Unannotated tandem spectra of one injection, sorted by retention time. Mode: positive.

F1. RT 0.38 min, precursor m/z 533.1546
- (182.033 21)
- (191.038 34)
- (200.044 20)
- (242.053 5)
- (251.060 5)
- (261.030 8)
- (263.060 24)
- (272.064 42)
- (279.037 7)
- (281.070 33)
- (321.052 13)
- (344.088 10)
- (353.091 37)
- (354.088 5)
- (362.097 100)
- (363.060 4)
- (363.093 7)
- (381.069 4)

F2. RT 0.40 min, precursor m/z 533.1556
- (97.030 4)
- (170.032 4)
- (182.034 15)
- (191.038 33)
- (200.043 22)
- (227.049 3)
- (251.059 5)
- (254.055 3)
- (261.029 10)
- (263.060 26)
- (272.064 46)
- (279.040 13)
- (281.070 20)
- (321.049 16)
- (323.080 4)
- (332.081 4)
- (344.085 15)
- (353.092 47)
- (362.096 100)
- (363.062 7)
- (363.097 8)
- (381.068 7)

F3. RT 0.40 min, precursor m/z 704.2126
- (145.050 4)
- (163.060 11)
- (325.113 4)
- (353.091 4)
- (362.096 23)
- (365.105 100)
- (366.109 6)

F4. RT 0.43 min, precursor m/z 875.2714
- (362.096 100)
- (363.098 11)
- (533.154 12)
- (533.653 4)

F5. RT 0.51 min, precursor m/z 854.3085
- (138.056 12)
- (166.086 4)
- (168.064 11)
- (186.076 15)
- (204.087 55)
- (365.107 13)
- (366.139 24)
- (367.145 5)
- (511.163 100)
- (512.172 26)

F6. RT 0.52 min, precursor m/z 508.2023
- (120.081 100)
- (121.084 15)
- (127.038 3)
- (131.048 6)
- (138.053 4)
- (149.060 6)
- (163.065 4)
- (166.086 52)
- (167.091 4)
- (191.038 6)
- (192.038 3)
- (200.044 4)
- (261.032 4)
- (264.064 13)
- (279.040 8)
- (303.032 4)
- (321.055 4)
- (353.087 4)
- (362.093 6)
- (365.105 20)

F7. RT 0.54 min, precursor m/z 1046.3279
- (163.058 5)
- (325.116 6)
- (343.126 7)
- (362.097 100)
- (363.101 14)
- (364.093 3)
- (365.105 15)
- (533.153 46)
- (533.657 18)
- (534.152 6)

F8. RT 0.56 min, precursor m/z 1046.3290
- (163.060 5)
- (325.117 6)
- (343.126 6)
- (362.096 100)
- (363.101 10)
- (364.104 3)
- (365.104 14)
- (533.156 47)
- (533.657 17)
- (534.151 6)

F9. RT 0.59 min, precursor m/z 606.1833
- (182.031 8)
- (183.043 7)
- (191.037 15)
- (235.062 8)
- (254.054 7)
- (261.022 13)
- (263.056 15)
- (264.036 8)
- (264.070 21)
- (265.061 9)
- (272.066 13)
- (279.041 9)
- (281.063 8)
- (321.056 16)
- (337.052 9)
- (344.085 18)
- (345.088 9)
- (353.089 36)
- (362.096 100)
- (363.096 12)
- (365.108 19)
- (435.125 77)

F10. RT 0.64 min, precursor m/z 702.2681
- (91.039 4)
- (127.038 3)
- (129.102 4)
- (145.050 11)
- (163.059 36)
- (240.135 12)
- (258.143 4)
- (272.063 9)
- (281.069 5)
- (325.113 14)
- (343.123 4)
- (344.088 3)
- (353.091 20)
- (357.213 35)
- (358.212 7)
- (362.096 100)
- (363.100 8)
- (365.107 16)

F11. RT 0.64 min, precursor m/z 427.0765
- (170.995 22)
- (179.021 8)
- (185.018 14)
- (189.004 38)
- (196.001 6)
- (201.006 12)
- (207.019 10)
- (209.002 6)
- (219.001 6)
- (236.993 7)
- (237.022 12)
- (239.032 7)
- (246.045 6)
- (255.035 9)
- (261.029 53)
- (262.026 9)
- (279.039 100)
- (280.044 11)
- (297.054 9)
- (307.135 7)
- (344.095 8)
- (427.073 9)

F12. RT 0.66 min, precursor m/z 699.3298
- (97.030 5)
- (129.102 21)
- (145.050 5)
- (163.061 31)
- (222.127 3)
- (240.136 26)
- (241.138 4)
- (256.164 4)
- (258.144 10)
- (259.147 5)
- (325.114 5)
- (357.214 100)
- (358.216 18)
- (362.091 5)

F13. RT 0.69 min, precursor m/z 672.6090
- (182.034 19)
- (191.038 16)
- (232.989 7)
- (234.052 7)
- (236.052 7)
- (263.062 22)
- (272.064 28)
- (279.037 10)
- (291.033 7)
- (297.049 8)
- (321.059 8)
- (333.039 9)
- (353.092 38)
- (357.212 12)
- (358.213 8)
- (362.100 100)
- (365.106 14)
- (375.993 8)
- (377.054 7)
- (483.106 8)
- (552.118 8)
- (622.035 15)

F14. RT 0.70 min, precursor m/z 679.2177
- (121.033 3)
- (264.062 5)
- (281.073 5)
- (292.105 3)
- (306.146 4)
- (337.104 13)
- (354.101 4)
- (357.204 3)
- (360.068 3)
- (362.101 5)
- (365.107 100)
- (366.103 12)
- (366.134 6)
- (367.112 4)
- (408.027 4)
- (435.121 6)
- (439.075 3)
- (465.230 5)
- (471.056 4)
- (508.662 4)

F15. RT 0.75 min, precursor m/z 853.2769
- (138.056 4)
- (163.059 5)
- (185.051 5)
- (186.076 11)
- (204.085 38)
- (272.067 5)
- (328.095 5)
- (365.106 33)
- (366.129 9)
- (400.052 4)
- (421.023 4)
- (436.127 8)
- (506.074 4)
- (508.149 5)
- (511.165 100)
- (512.162 15)
- (512.204 11)
- (513.165 4)
- (514.168 6)
- (532.441 4)
- (581.374 4)
- (593.077 4)

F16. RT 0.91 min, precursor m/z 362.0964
- (97.029 59)
- (105.035 97)
- (113.007 46)
- (135.018 43)
- (145.049 90)
- (152.018 44)
- (182.041 47)
- (189.009 65)
- (191.038 82)
- (192.048 47)
- (195.095 45)
- (214.934 41)
- (227.145 43)
- (247.928 47)
- (261.030 65)
- (277.992 39)
- (279.043 100)
- (297.991 41)
- (337.217 41)
- (342.910 54)
- (347.101 91)
- (354.080 49)

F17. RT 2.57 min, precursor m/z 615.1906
- (279.090 3)
- (301.074 15)
- (337.105 100)
- (338.110 21)
- (371.075 4)
- (474.942 3)

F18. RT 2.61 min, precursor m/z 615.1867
- (301.073 17)
- (302.086 3)
- (337.104 100)
- (338.108 19)
- (429.997 3)
- (475.181 3)
- (475.919 3)

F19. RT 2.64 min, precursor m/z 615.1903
- (198.109 5)
- (219.013 5)
- (227.053 5)
- (301.070 22)
- (302.079 7)
- (326.017 5)
- (335.966 5)
- (336.997 6)
- (337.105 100)
- (338.109 14)
- (345.203 5)
- (365.962 6)
- (405.942 7)
- (472.843 5)
- (483.259 5)
- (493.593 6)
- (505.616 7)
- (510.015 5)
- (519.332 5)
- (551.802 6)
- (555.288 6)
- (559.787 7)

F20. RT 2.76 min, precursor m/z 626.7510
- (198.992 5)
- (225.932 5)
- (247.952 5)
- (268.096 6)
- (290.943 5)
- (310.179 5)
- (392.106 5)
- (411.232 5)
- (471.027 5)
- (478.990 6)
- (497.221 4)
- (512.875 4)
- (523.271 5)
- (523.784 5)
- (541.011 7)
- (541.042 8)
- (542.005 8)
- (608.342 4)
- (622.034 7)
- (623.029 26)
- (624.033 100)
- (625.034 17)

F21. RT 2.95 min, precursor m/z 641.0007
- (198.134 23)
- (223.072 23)
- (251.039 20)
- (300.910 38)
- (301.027 23)
- (311.948 23)
- (331.765 27)
- (336.964 23)
- (339.015 20)
- (371.759 26)
- (404.872 20)
- (423.068 21)
- (436.818 22)
- (468.939 20)
- (470.343 20)
- (479.898 22)
- (542.003 25)
- (553.278 24)
- (582.014 25)
- (602.020 100)
- (622.024 24)
- (641.002 21)

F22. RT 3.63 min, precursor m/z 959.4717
- (102.057 5)
- (143.086 5)
- (183.152 47)
- (184.150 12)
- (189.124 9)
- (211.143 39)
- (212.150 11)
- (229.119 4)
- (286.175 100)
- (287.180 25)
- (383.233 4)
- (383.260 5)
- (529.256 5)
- (584.241 5)
- (687.315 5)
- (715.633 5)
- (858.404 5)
- (858.884 9)
- (859.149 6)
- (872.185 5)
- (912.175 5)
- (934.214 5)

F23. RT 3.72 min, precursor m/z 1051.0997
- (86.094 8)
- (175.128 7)
- (183.151 16)
- (211.145 24)
- (212.144 7)
- (218.112 6)
- (228.165 7)
- (286.180 13)
- (324.225 7)
- (354.174 9)
- (414.237 17)
- (453.240 15)
- (520.426 6)
- (552.305 9)
- (683.378 10)
- (685.497 7)
- (759.444 8)
- (776.464 12)
- (888.989 9)
- (889.502 10)
- (1044.204 6)
- (1051.099 100)

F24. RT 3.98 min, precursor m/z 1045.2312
- (169.135 43)
- (197.129 53)
- (243.109 100)
- (280.169 46)
- (298.173 55)
- (372.149 88)
- (408.231 36)
- (426.232 36)
- (448.231 46)
- (485.235 70)
- (572.327 43)
- (572.830 35)
- (598.316 51)
- (645.354 33)
- (729.405 37)
- (782.911 36)
- (784.937 31)
- (785.446 53)
- (785.941 34)
- (862.484 58)
- (863.486 38)
- (996.027 32)

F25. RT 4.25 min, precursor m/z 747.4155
- (115.086 22)
- (116.071 30)
- (198.124 17)
- (217.135 36)
- (226.118 100)
- (245.127 37)
- (268.133 18)
- (286.139 13)
- (294.183 22)
- (339.203 22)
- (341.143 32)
- (381.210 14)
- (392.196 13)
- (444.237 19)
- (507.222 86)
- (508.223 22)
- (584.338 15)
- (631.375 16)
- (640.383 42)
- (640.879 23)
- (641.374 25)
- (732.340 13)

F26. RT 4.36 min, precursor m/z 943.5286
- (169.132 28)
- (183.149 39)
- (205.120 36)
- (211.106 38)
- (211.144 33)
- (228.132 100)
- (230.111 37)
- (252.113 29)
- (280.167 61)
- (282.184 37)
- (298.176 35)
- (299.172 87)
- (412.257 64)
- (413.259 22)
- (448.232 28)
- (470.274 23)
- (525.338 42)
- (572.328 47)
- (729.399 38)
- (862.471 39)
- (863.491 30)
- (933.515 21)

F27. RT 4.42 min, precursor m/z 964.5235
- (169.134 38)
- (197.128 40)
- (226.119 100)
- (230.116 26)
- (280.166 40)
- (328.171 28)
- (339.201 75)
- (365.204 28)
- (426.239 39)
- (448.228 30)
- (454.264 64)
- (507.225 52)
- (508.225 27)
- (509.309 36)
- (522.790 35)
- (656.377 27)
- (763.417 40)
- (849.951 26)
- (906.486 40)
- (906.990 57)
- (907.502 30)
- (964.520 71)

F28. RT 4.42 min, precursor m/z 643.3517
- (115.085 17)
- (116.070 38)
- (169.129 14)
- (197.165 12)
- (198.119 21)
- (217.134 59)
- (226.118 27)
- (227.120 12)
- (229.100 16)
- (229.155 19)
- (230.113 15)
- (245.127 41)
- (286.139 12)
- (310.210 28)
- (328.166 18)
- (330.216 13)
- (392.203 21)
- (441.251 12)
- (507.224 100)
- (508.227 25)
- (569.340 16)
- (602.017 16)

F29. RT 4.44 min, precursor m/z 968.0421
- (110.070 51)
- (169.134 100)
- (183.149 45)
- (197.129 77)
- (211.143 73)
- (226.120 93)
- (230.112 66)
- (280.165 69)
- (282.182 49)
- (325.187 88)
- (426.232 52)
- (448.232 52)
- (495.292 51)
- (519.267 44)
- (522.797 57)
- (523.298 71)
- (603.346 49)
- (608.379 50)
- (615.361 46)
- (721.458 53)
- (729.407 58)
- (763.410 77)

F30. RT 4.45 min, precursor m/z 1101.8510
- (101.071 16)
- (126.052 38)
- (138.055 19)
- (144.069 49)
- (171.112 12)
- (183.149 13)
- (186.077 68)
- (197.133 16)
- (204.087 100)
- (205.120 15)
- (211.146 18)
- (280.162 12)
- (325.183 27)
- (366.139 78)
- (396.222 15)
- (495.294 15)
- (509.314 18)
- (510.310 12)
- (566.322 12)
- (572.329 13)
- (622.388 19)
- (862.473 14)

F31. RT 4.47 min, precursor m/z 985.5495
- (136.075 32)
- (169.132 53)
- (183.149 40)
- (197.128 77)
- (280.164 43)
- (282.182 34)
- (298.174 29)
- (325.189 48)
- (396.226 66)
- (426.236 53)
- (443.228 28)
- (448.230 39)
- (470.272 36)
- (509.305 51)
- (522.795 100)
- (523.294 67)
- (566.328 29)
- (622.388 39)
- (729.395 36)
- (763.409 58)
- (764.407 40)
- (834.441 42)

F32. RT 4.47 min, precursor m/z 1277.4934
- (126.052 10)
- (138.054 32)
- (139.058 7)
- (168.064 26)
- (183.149 14)
- (185.164 5)
- (186.075 32)
- (187.076 5)
- (204.086 51)
- (205.093 7)
- (211.148 11)
- (213.156 11)
- (226.122 6)
- (310.214 13)
- (354.180 5)
- (366.138 100)
- (367.144 26)
- (423.298 6)
- (453.243 9)
- (552.308 7)
- (731.265 5)
- (862.497 6)

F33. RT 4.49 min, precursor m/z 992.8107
- (169.134 100)
- (183.150 55)
- (197.128 94)
- (205.118 53)
- (211.144 53)
- (230.115 42)
- (252.111 48)
- (280.165 83)
- (298.177 46)
- (325.186 78)
- (396.224 61)
- (426.234 57)
- (448.231 54)
- (495.295 43)
- (509.309 46)
- (572.329 65)
- (572.829 41)
- (603.351 43)
- (608.377 47)
- (721.458 48)
- (729.403 69)
- (862.478 65)

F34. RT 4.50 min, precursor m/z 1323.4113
- (169.135 12)
- (197.128 17)
- (252.109 6)
- (296.198 8)
- (325.189 20)
- (396.226 12)
- (415.254 8)
- (424.254 19)
- (467.300 6)
- (495.290 19)
- (509.304 11)
- (529.305 5)
- (608.376 16)
- (609.378 8)
- (622.389 12)
- (666.358 7)
- (721.457 15)
- (735.473 6)
- (834.547 10)
- (862.474 10)
- (1143.647 8)
- (1323.415 100)

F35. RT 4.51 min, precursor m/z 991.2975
- (136.077 46)
- (169.134 98)
- (183.149 69)
- (197.128 100)
- (205.118 58)
- (230.112 48)
- (280.166 84)
- (325.187 71)
- (396.224 55)
- (408.224 47)
- (426.234 72)
- (448.229 52)
- (495.293 58)
- (509.309 43)
- (572.328 87)
- (572.831 58)
- (603.345 49)
- (608.374 52)
- (622.390 42)
- (721.458 64)
- (729.405 65)
- (862.480 60)

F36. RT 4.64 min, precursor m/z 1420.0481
- (183.149 100)
- (211.144 34)
- (213.159 38)
- (226.123 22)
- (252.117 16)
- (310.214 44)
- (354.173 16)
- (366.141 13)
- (423.295 35)
- (424.299 19)
- (426.232 10)
- (448.235 15)
- (453.243 21)
- (552.319 22)
- (553.321 20)
- (666.345 12)
- (862.472 12)
- (1143.665 12)
- (1415.054 20)
- (1415.332 14)
- (1415.533 12)
- (1420.031 23)

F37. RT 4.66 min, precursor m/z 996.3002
- (169.097 32)
- (183.149 54)
- (198.124 30)
- (211.143 61)
- (217.132 33)
- (226.118 100)
- (227.104 26)
- (233.129 24)
- (245.128 34)
- (268.167 42)
- (282.180 25)
- (340.162 28)
- (340.184 21)
- (344.196 25)
- (367.233 35)
- (410.238 39)
- (437.217 24)
- (453.243 26)
- (473.239 34)
- (566.328 26)
- (578.298 29)
- (924.989 24)

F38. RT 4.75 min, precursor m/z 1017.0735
- (169.134 100)
- (183.150 32)
- (197.127 71)
- (205.117 23)
- (211.144 33)
- (226.118 32)
- (280.163 30)
- (318.148 26)
- (325.186 65)
- (340.158 21)
- (396.224 65)
- (426.232 21)
- (509.303 31)
- (572.827 29)
- (578.303 30)
- (592.354 21)
- (705.428 21)
- (729.406 28)
- (740.369 19)
- (784.945 22)
- (818.509 19)
- (862.476 39)

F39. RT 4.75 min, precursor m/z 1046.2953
- (115.089 21)
- (136.076 58)
- (159.090 21)
- (183.148 30)
- (188.070 23)
- (211.145 40)
- (217.134 54)
- (226.118 100)
- (227.115 19)
- (233.129 24)
- (245.126 32)
- (261.122 23)
- (268.167 22)
- (282.183 17)
- (324.229 16)
- (339.203 20)
- (410.242 29)
- (453.240 18)
- (473.241 22)
- (480.318 18)
- (776.464 18)
- (889.545 17)

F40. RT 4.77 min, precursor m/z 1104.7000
- (136.076 44)
- (183.148 56)
- (198.123 26)
- (211.144 51)
- (217.133 27)
- (226.119 100)
- (245.128 32)
- (261.123 28)
- (268.166 43)
- (340.164 45)
- (367.232 40)
- (410.239 57)
- (437.217 31)
- (453.247 41)
- (465.213 25)
- (473.239 39)
- (566.330 39)
- (776.470 26)
- (973.994 40)
- (1071.555 45)
- (1072.064 58)
- (1072.557 35)

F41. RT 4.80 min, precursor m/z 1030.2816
- (136.075 30)
- (169.097 25)
- (183.150 20)
- (198.124 21)
- (211.144 49)
- (217.134 20)
- (226.119 100)
- (233.128 23)
- (245.128 45)
- (268.164 25)
- (324.230 25)
- (340.170 19)
- (344.196 30)
- (367.232 19)
- (410.241 38)
- (453.243 29)
- (473.238 46)
- (566.328 26)
- (578.298 22)
- (677.398 18)
- (776.464 30)
- (974.005 23)

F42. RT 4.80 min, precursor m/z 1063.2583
- (183.154 9)
- (204.083 10)
- (211.140 8)
- (226.116 40)
- (227.108 7)
- (230.109 6)
- (233.132 5)
- (324.227 5)
- (327.170 16)
- (328.151 10)
- (345.175 100)
- (346.196 9)
- (408.260 8)
- (436.259 24)
- (437.254 8)
- (453.246 6)
- (473.240 13)
- (590.317 6)
- (598.307 7)
- (777.460 6)
- (780.427 10)
- (825.457 5)

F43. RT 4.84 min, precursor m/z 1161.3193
- (169.097 25)
- (183.149 44)
- (211.144 41)
- (217.134 18)
- (226.119 100)
- (233.130 18)
- (245.130 30)
- (268.166 35)
- (315.202 25)
- (318.143 27)
- (340.163 31)
- (367.232 30)
- (410.238 40)
- (436.257 20)
- (437.219 18)
- (453.246 25)
- (473.238 40)
- (566.330 31)
- (578.299 19)
- (619.823 22)
- (620.322 20)
- (889.549 21)

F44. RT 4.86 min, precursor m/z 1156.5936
- (136.077 27)
- (183.150 59)
- (198.124 23)
- (211.143 52)
- (212.146 25)
- (217.133 32)
- (226.118 100)
- (244.163 44)
- (245.129 30)
- (268.165 32)
- (282.182 21)
- (324.227 32)
- (367.237 27)
- (410.240 33)
- (436.253 32)
- (473.236 41)
- (578.300 27)
- (584.314 30)
- (584.807 24)
- (687.383 46)
- (687.882 25)
- (776.465 29)

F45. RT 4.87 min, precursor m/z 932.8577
- (136.075 24)
- (169.097 30)
- (183.149 47)
- (198.125 22)
- (211.144 57)
- (217.133 30)
- (226.118 100)
- (227.107 20)
- (244.166 24)
- (245.128 34)
- (268.165 39)
- (282.181 20)
- (340.165 33)
- (367.235 28)
- (410.238 30)
- (437.219 24)
- (453.246 23)
- (473.237 30)
- (566.329 29)
- (578.298 22)
- (584.305 37)
- (584.807 23)

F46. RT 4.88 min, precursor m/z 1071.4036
- (136.077 30)
- (183.147 68)
- (198.124 35)
- (211.143 62)
- (217.135 34)
- (226.119 100)
- (244.164 64)
- (245.128 55)
- (268.162 33)
- (318.146 28)
- (324.228 30)
- (340.160 35)
- (344.193 27)
- (410.238 29)
- (453.251 26)
- (473.238 48)
- (566.326 24)
- (578.298 26)
- (584.306 77)
- (584.810 38)
- (942.495 33)
- (943.494 24)

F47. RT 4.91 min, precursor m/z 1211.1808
- (183.151 24)
- (211.144 25)
- (226.118 100)
- (309.155 19)
- (323.174 19)
- (327.159 24)
- (339.207 17)
- (342.189 14)
- (408.263 14)
- (436.257 46)
- (437.289 15)
- (440.248 19)
- (469.279 17)
- (511.289 38)
- (596.370 17)
- (624.366 43)
- (687.380 93)
- (687.885 89)
- (688.383 23)
- (688.879 19)
- (697.377 28)
- (835.500 13)

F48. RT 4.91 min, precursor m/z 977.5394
- (183.148 54)
- (186.078 13)
- (197.127 21)
- (198.123 15)
- (211.143 59)
- (226.118 100)
- (226.157 17)
- (227.124 13)
- (245.130 21)
- (323.172 28)
- (325.184 16)
- (345.175 24)
- (408.255 13)
- (436.257 23)
- (438.231 20)
- (453.243 19)
- (470.244 20)
- (511.285 14)
- (598.309 14)
- (624.371 23)
- (663.394 14)
- (922.478 15)

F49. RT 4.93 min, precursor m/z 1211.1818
- (183.148 31)
- (204.085 20)
- (211.143 57)
- (226.116 100)
- (244.164 34)
- (309.157 20)
- (323.170 29)
- (327.168 30)
- (421.272 17)
- (422.238 21)
- (436.251 45)
- (440.254 18)
- (469.272 33)
- (470.245 21)
- (511.281 40)
- (598.299 17)
- (624.368 25)
- (687.378 79)
- (687.884 66)
- (688.375 36)
- (697.365 17)
- (1059.616 26)

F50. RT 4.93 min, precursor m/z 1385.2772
- (183.148 29)
- (211.146 21)
- (226.118 72)
- (227.124 13)
- (323.169 11)
- (327.165 18)
- (345.176 100)
- (346.179 21)
- (366.141 14)
- (410.241 16)
- (436.253 34)
- (437.252 21)
- (453.244 15)
- (511.289 15)
- (555.315 19)
- (624.372 16)
- (697.359 18)
- (780.426 26)
- (781.428 11)
- (1059.619 14)
- (1060.619 10)
- (1385.261 14)

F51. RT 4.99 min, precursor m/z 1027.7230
- (110.072 17)
- (115.087 15)
- (183.149 52)
- (198.123 26)
- (211.144 61)
- (226.118 100)
- (226.155 22)
- (227.121 15)
- (309.156 27)
- (323.173 28)
- (327.166 22)
- (339.206 14)
- (354.177 15)
- (436.253 34)
- (452.283 14)
- (453.245 18)
- (511.285 18)
- (598.305 21)
- (624.371 22)
- (640.372 20)
- (687.377 38)
- (687.886 28)

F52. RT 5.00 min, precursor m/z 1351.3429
- (183.148 48)
- (198.123 17)
- (211.145 46)
- (226.117 100)
- (226.153 18)
- (227.121 18)
- (323.171 30)
- (327.164 31)
- (408.259 18)
- (436.253 50)
- (453.247 14)
- (470.239 14)
- (511.288 26)
- (533.311 14)
- (552.304 13)
- (598.308 26)
- (624.378 24)
- (640.372 23)
- (697.371 14)
- (1059.639 20)
- (1060.624 13)
- (1143.642 16)

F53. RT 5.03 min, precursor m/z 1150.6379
- (183.149 35)
- (198.124 32)
- (211.144 32)
- (226.118 100)
- (227.121 16)
- (245.129 17)
- (268.165 23)
- (323.170 20)
- (339.201 13)
- (340.162 18)
- (341.181 38)
- (354.176 18)
- (367.237 14)
- (410.236 14)
- (436.253 33)
- (437.260 14)
- (453.244 14)
- (473.247 14)
- (511.285 15)
- (566.327 20)
- (624.372 25)
- (905.497 16)

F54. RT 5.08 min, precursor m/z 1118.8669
- (136.076 11)
- (183.148 36)
- (187.145 14)
- (198.126 25)
- (204.087 12)
- (211.143 42)
- (217.132 11)
- (226.119 100)
- (226.149 11)
- (227.121 15)
- (323.171 25)
- (327.169 13)
- (345.176 50)
- (381.213 12)
- (388.165 11)
- (408.258 14)
- (436.254 33)
- (453.247 17)
- (470.249 17)
- (511.282 16)
- (598.300 21)
- (624.375 15)

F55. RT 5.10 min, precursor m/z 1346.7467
- (183.150 10)
- (197.127 11)
- (211.142 15)
- (226.120 29)
- (226.153 8)
- (267.134 19)
- (268.168 12)
- (323.172 20)
- (327.161 13)
- (366.205 10)
- (436.254 22)
- (438.232 100)
- (439.234 21)
- (494.260 17)
- (565.299 27)
- (566.309 11)
- (624.368 17)
- (678.371 13)
- (784.939 9)
- (791.467 11)
- (1143.651 14)
- (1144.656 13)

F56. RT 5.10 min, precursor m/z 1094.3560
- (183.149 46)
- (198.123 23)
- (199.107 13)
- (211.143 58)
- (226.119 100)
- (245.123 18)
- (268.128 16)
- (282.180 14)
- (286.140 14)
- (309.152 21)
- (323.171 41)
- (339.204 13)
- (408.259 15)
- (436.253 33)
- (440.248 16)
- (470.245 16)
- (511.281 20)
- (598.297 16)
- (624.371 21)
- (625.368 14)
- (862.477 14)
- (1059.625 17)

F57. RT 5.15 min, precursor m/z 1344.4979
- (110.074 10)
- (183.149 14)
- (211.146 19)
- (226.118 54)
- (268.133 18)
- (286.140 25)
- (323.172 20)
- (399.223 18)
- (408.260 13)
- (436.253 12)
- (437.248 12)
- (438.234 100)
- (473.236 12)
- (511.290 12)
- (537.297 11)
- (565.301 14)
- (598.302 12)
- (624.373 14)
- (697.381 11)
- (784.943 11)
- (1059.610 12)
- (1293.079 16)

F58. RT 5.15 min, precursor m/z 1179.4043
- (183.150 32)
- (187.145 10)
- (198.123 10)
- (211.143 36)
- (226.119 100)
- (226.158 12)
- (227.121 16)
- (323.168 31)
- (327.163 13)
- (341.179 44)
- (342.182 22)
- (436.254 34)
- (440.250 12)
- (511.284 19)
- (598.300 17)
- (624.375 14)
- (697.363 15)
- (862.477 10)
- (887.478 12)
- (905.483 13)
- (1059.615 17)
- (1060.623 11)

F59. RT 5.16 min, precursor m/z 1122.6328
- (183.149 28)
- (187.140 15)
- (198.122 17)
- (211.143 22)
- (226.118 100)
- (226.155 20)
- (244.130 13)
- (245.125 12)
- (257.119 15)
- (268.129 25)
- (286.141 16)
- (323.175 20)
- (342.185 12)
- (354.176 22)
- (356.198 12)
- (381.214 12)
- (399.225 13)
- (408.262 15)
- (437.257 13)
- (453.247 12)
- (470.235 12)
- (624.377 19)

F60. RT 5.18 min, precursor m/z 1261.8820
- (183.150 33)
- (203.120 13)
- (211.143 33)
- (226.118 100)
- (268.160 18)
- (286.144 21)
- (323.173 24)
- (327.163 16)
- (381.213 17)
- (399.225 16)
- (408.263 19)
- (436.254 40)
- (453.236 16)
- (470.247 15)
- (473.241 15)
- (598.304 14)
- (624.376 24)
- (687.378 33)
- (687.876 23)
- (721.408 15)
- (946.529 15)
- (1059.628 26)

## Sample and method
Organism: Homo sapiens
Instrument: maXis
Study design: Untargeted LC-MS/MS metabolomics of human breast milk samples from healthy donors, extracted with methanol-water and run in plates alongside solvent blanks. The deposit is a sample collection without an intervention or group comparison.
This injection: extract: methanol-water (4:1); method: positive ESI, C18 RP-UPLC, maXis Impact, 5 uL injection; clinical group: healthy; material: breast milk
Repository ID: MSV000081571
